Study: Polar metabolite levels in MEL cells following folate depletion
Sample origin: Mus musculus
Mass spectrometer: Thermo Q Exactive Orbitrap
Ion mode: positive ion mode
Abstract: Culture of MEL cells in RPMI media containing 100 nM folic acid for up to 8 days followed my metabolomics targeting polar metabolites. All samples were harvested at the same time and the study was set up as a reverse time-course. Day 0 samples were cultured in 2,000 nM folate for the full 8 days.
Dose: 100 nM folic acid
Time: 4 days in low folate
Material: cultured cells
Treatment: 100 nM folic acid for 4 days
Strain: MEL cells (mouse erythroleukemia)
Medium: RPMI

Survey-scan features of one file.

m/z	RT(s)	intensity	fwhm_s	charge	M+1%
97.076	14	5.6e4	9	-	-
74.098	20	7.6e4	7	-	-
137.082	26	5.9e4	15	-	-
140.082	37	1.9e5	18	-	-
137.082	37	1.7e5	4	-	-
179.093	37	1.0e5	7	-	-
195.088	37	6.2e4	52	-	-
246.133	37	5.4e4	27	-	-
136.087	46	6.0e4	7	-	-
183.168	56	6.0e4	42	-	-
172.152	57	5.5e4	61	-	-
257.153	63	7.3e4	9	-	-
193.133	68	5.4e4	74	-	-
112.087	74	1.5e5	7	-	-
73.076	74	1.4e5	15	-	-
101.071	74	8.6e4	21	-	-
154.097	74	7.3e4	4	-	-
126.066	74	5.4e4	37	-	-
242.175	78	5.4e4	63	-	-
137.082	83	6.8e4	12	-	-
237.196	84	3.3e5	56	-	-
182.190	89	7.1e4	37	-	-
238.199	89	6.1e4	37	-	-
318.227	93	5.7e4	4	-	-
928.590	95	7.0e5	10	-	-
387.289	95	5.2e5	4	1	30
862.557	95	4.2e5	6	-	-
313.273	95	4.0e5	4	1	27
821.531	95	3.8e5	6	-	-
311.257	95	2.9e5	6	1	8
363.289	95	2.7e5	5	1	9
337.273	95	2.0e5	4	-	-
285.242	95	1.3e5	4	-	-
341.305	95	1.1e5	4	-	-
539.522	95	8.6e4	7	-	-
445.367	95	6.9e4	7	-	-
734.498	96	7.0e5	7	-	-
749.530	96	6.9e5	4	-	-
87.175	96	6.8e5	7	-	-
788.542	96	6.2e5	4	-	-
762.528	96	5.4e5	7	-	-
930.604	96	4.4e5	9	-	-
603.535	96	4.4e5	6	-	-
680.480	96	3.0e5	6	-	-
881.589	96	3.0e5	7	-	-
870.374	96	2.8e5	6	-	-
782.494	96	2.5e5	6	-	-
575.502	96	2.3e5	7	-	-
549.488	96	2.1e5	5	-	-
369.351	96	1.8e5	11	-	-
311.268	96	1.0e5	4	-	-
308.090	96	9.7e4	4	-	-
343.295	96	9.6e4	4	-	-
84.283	98	7.8e5	7	-	-
748.522	98	7.2e5	9	-	-
78.279	98	5.6e5	7	-	-
89.618	98	5.2e5	6	-	-
663.453	98	4.9e5	7	1	43
82.731	98	4.6e5	7	-	-
92.508	98	4.5e5	9	-	-
818.567	98	4.4e5	11	-	-
878.569	98	4.3e5	9	1	71
852.553	98	3.7e5	13	-	-
79.840	98	3.4e5	13	-	-
86.727	98	3.2e5	9	-	-
87.062	98	2.7e5	6	-	-
531.403	98	2.5e5	6	1	11
85.397	98	2.1e5	6	-	-
280.162	98	1.9e5	4	-	-
536.504	98	1.5e5	7	1	22
463.378	98	1.4e5	4	-	-
389.111	98	1.4e5	3	-	-
288.217	98	1.3e5	4	-	-
406.387	98	1.3e5	4	-	-
536.165	98	7.6e5	7	1	40
538.519	98	1.9e5	9	-	-
517.388	98	6.8e4	11	-	-
89.842	99	7.5e5	4	-	-
86.951	99	7.3e5	9	-	-
880.586	99	7.2e5	10	-	-
684.201	99	6.7e5	13	-	-
611.183	99	6.0e5	7	1	57
702.540	99	6.0e5	6	-	-
91.743	99	5.9e5	7	-	-
685.202	99	5.1e5	10	-	-
862.628	99	4.8e5	9	-	-
736.490	99	4.5e5	10	-	-
89.953	99	4.5e5	7	-	-
83.066	99	4.4e5	7	-	-
714.505	99	4.1e5	14	-	-
822.598	99	4.0e5	7	-	-
882.598	99	3.9e5	7	-	-
84.060	99	3.7e5	9	-	-
85.170	99	2.9e5	10	-	-
88.289	99	2.7e5	9	-	-
87.622	99	2.5e5	6	-	-
284.204	99	1.9e5	4	-	-
90.177	99	1.8e5	6	-	-
413.266	99	1.7e5	4	-	-
259.238	99	1.4e5	4	-	-
261.148	99	1.3e5	4	-	-
84.619	100	7.7e5	27	-	-
81.170	100	7.7e5	10	-	-
82.731	100	7.5e5	6	-	-
796.582	100	6.9e5	11	1	62
802.592	100	6.4e5	11	-	-
828.551	100	6.3e5	9	-	-
81.504	100	6.2e5	23	-	-
184.073	100	6.1e5	17	-	-
84.731	100	5.5e5	11	-	-
464.373	100	5.3e5	7	-	-
700.526	100	5.2e5	17	-	-
75.389	100	5.2e5	7	-	-
84.395	100	5.2e5	23	-	-
688.489	100	4.9e5	7	-	-
82.953	100	4.9e5	20	-	-
87.509	100	4.8e5	24	-	-
726.504	100	4.6e5	13	-	-
820.582	100	4.4e5	7	1	58
85.846	100	4.3e5	10	-	-
729.589	100	4.0e5	14	-	-
79.952	100	3.8e5	6	-	-
78.614	100	3.6e5	7	-	-
429.372	100	3.5e5	7	-	-
728.555	100	3.5e5	17	-	-
758.220	100	3.4e5	10	-	-
824.578	100	3.3e5	7	-	-
799.565	100	3.3e5	6	-	-
81.169	100	3.2e5	10	-	-
82.843	100	3.1e5	6	-	-
81.281	100	2.9e5	11	-	-
759.220	100	2.8e5	7	-	-
364.341	100	2.2e5	6	-	-
85.957	100	2.1e5	7	-	-
496.419	100	2.1e5	10	-	-
512.415	100	2.0e5	9	-	-
430.375	100	1.9e5	4	-	-
85.733	100	1.9e5	10	-	-
190.145	100	1.8e5	11	-	-
502.343	100	1.5e5	4	-	-
463.130	100	1.5e5	4	-	-
502.374	100	1.5e5	11	-	-
466.410	101	6.2e4	20	-	-
664.526	102	6.7e5	10	1	44
775.566	102	5.4e5	7	-	-
444.308	102	5.1e5	14	1	25
774.561	102	4.9e5	11	-	-
776.640	102	4.6e5	16	-	-
417.357	102	3.8e5	13	1	39
78.391	102	3.7e5	6	-	-
419.372	102	3.4e5	14	-	-
700.490	102	3.1e5	11	-	-
438.378	102	2.4e5	9	-	-
172.133	102	2.4e5	9	-	-
510.436	102	2.3e5	11	1	13
81.280	102	2.2e5	7	-	-
540.447	102	1.9e5	10	1	16
371.101	102	1.9e5	6	-	-
526.430	102	1.8e5	9	-	-
444.331	102	1.5e5	4	-	-
297.081	102	1.4e5	4	-	-
384.310	102	1.2e5	4	-	-
790.621	103	7.0e5	27	-	-
748.547	103	6.2e5	10	1	63
717.525	103	5.7e5	17	-	-
800.577	103	5.1e5	11	-	-
804.608	103	4.4e5	11	-	-
82.951	103	4.4e5	16	-	-
691.509	103	4.0e5	16	-	-
798.562	103	3.5e5	11	-	-
406.352	103	3.5e5	14	-	-
840.642	103	3.0e5	16	-	-
352.320	103	2.2e5	7	-	-
546.400	103	2.0e5	10	1	15
322.237	103	2.0e5	4	-	-
460.399	103	1.9e5	9	-	-
468.389	103	1.8e5	9	1	10
405.356	103	1.6e5	4	-	-
370.331	103	1.6e5	4	-	-
313.176	103	1.6e5	4	-	-
410.284	103	1.5e5	3	-	-
424.363	103	1.3e5	20	-	-
451.354	103	1.3e5	9	-	-
317.304	103	1.3e5	6	-	-
280.162	103	1.3e5	4	-	-
374.289	103	1.2e5	4	-	-
333.299	103	1.2e5	4	-	-
675.542	105	6.7e5	11	-	-
335.010	105	5.8e5	6	-	-
677.493	105	5.4e5	11	-	-
709.547	105	4.7e5	13	-	-
650.474	105	4.6e5	11	-	-
731.574	105	3.8e5	14	-	-
905.591	105	3.6e5	9	-	-
392.254	105	3.5e5	13	-	-
802.626	105	3.4e5	7	-	-
75.389	105	3.3e5	6	-	-
78.615	105	3.2e5	7	-	-
722.595	105	2.9e5	6	-	-
79.952	105	2.8e5	9	-	-
